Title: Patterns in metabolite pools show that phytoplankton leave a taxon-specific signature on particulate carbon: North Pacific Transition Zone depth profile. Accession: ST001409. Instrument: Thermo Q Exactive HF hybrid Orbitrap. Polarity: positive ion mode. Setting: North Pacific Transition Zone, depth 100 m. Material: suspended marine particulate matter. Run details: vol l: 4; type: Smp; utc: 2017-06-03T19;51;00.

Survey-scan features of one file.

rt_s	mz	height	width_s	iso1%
400	240.171	3.1e4	14	-
401	552.209	3.7e4	13	-
401	342.218	3.3e4	9	-
401	272.151	3.0e4	4	-
402	168.150	1.0e5	27	-
402	261.160	5.3e4	107	-
402	196.145	5.2e4	159	-
402	105.045	4.4e4	330	-
402	356.938	3.8e4	38	-
402	198.099	5.5e4	25	-
402	147.092	3.0e4	8	-
403	238.107	1.2e5	22	-
403	240.142	7.1e4	87	-
403	229.118	6.5e4	104	-
403	147.931	3.6e4	46	-
403	166.117	3.6e4	72	-
403	245.150	3.2e4	16	-
404	373.093	9.5e4	129	-
404	197.129	6.5e4	126	-
404	110.080	5.9e4	111	-
404	92.071	3.6e4	14	-
404	159.028	3.1e4	6	-
405	384.221	8.2e4	176	-
405	213.143	4.8e4	15	-
405	227.531	4.0e4	66	-
405	193.002	4.0e4	10	-
405	154.061	3.6e4	26	-
405	301.176	3.5e4	8	-
405	366.211	3.5e4	6	-
405	438.179	3.4e4	6	-
405	318.170	3.2e4	19	-
406	195.123	5.9e4	31	-
406	142.123	5.2e4	124	-
406	686.690	4.9e4	17	-
406	316.285	3.7e4	19	-
406	136.022	3.7e4	12	-
406	484.058	3.1e4	18	-
407	487.156	4.7e4	5	-
407	89.080	3.8e4	16	-
407	183.102	3.1e4	7	-
407	154.072	3.0e4	9	-
408	184.108	4.3e4	53	-
408	361.603	3.9e4	15	-
408	256.264	3.4e4	8	-
409	326.056	7.3e4	20	-
409	176.093	5.1e4	44	-
409	174.103	3.4e4	7	-
409	189.002	3.1e4	7	-
409	156.113	3.1e4	8	-
409	120.091	2.5e4	8	-
410	285.145	1.1e5	24	-
410	117.103	7.0e4	31	-
410	78.081	6.3e4	17	-
410	172.110	3.6e4	9	-
410	101.060	3.5e4	11	-
410	218.103	3.5e4	14	-
410	328.202	3.4e4	25	-
410	210.124	3.1e4	7	-
410	194.104	2.6e4	10	-
411	108.056	3.3e4	14	-
411	104.107	5.5e4	49	-
411	168.088	3.4e4	20	-
411	340.165	2.8e4	5	-
412	73.077	1.3e5	5	-
412	183.161	9.1e4	125	-
412	456.658	4.8e4	19	-
412	89.035	3.5e4	13	-
412	209.129	3.4e4	11	-
413	429.005	1.2e5	18	-
413	255.091	4.7e4	10	-
413	221.129	3.1e4	14	-
413	127.106	2.9e4	7	-
414	416.987	4.3e4	14	-
414	92.071	3.8e4	5	-
414	226.211	3.5e4	5	-
414	230.059	2.9e4	6	-
415	77.073	1.1e5	20	-
415	414.989	8.9e4	35	-
415	401.125	6.9e4	15	-
415	517.937	5.3e4	13	-
415	269.955	5.1e4	18	-
415	313.044	3.5e4	13	-
415	330.264	3.4e4	15	-
415	506.040	3.2e4	14	-
415	147.055	3.2e4	9	-
415	138.091	3.2e4	9	-
415	275.104	2.9e4	23	-
416	431.003	4.8e4	18	-
416	272.150	3.6e4	15	-
416	153.139	3.3e4	5	-
416	193.144	3.3e4	9	-
416	190.050	3.2e4	12	-
416	193.155	3.1e4	13	-
416	135.092	2.8e4	9	-
417	179.024	7.0e4	22	-
417	206.129	3.6e4	8	-
417	181.022	3.5e4	10	-
418	267.957	5.9e4	20	-
418	176.118	4.4e4	18	-
418	107.050	3.4e4	10	-
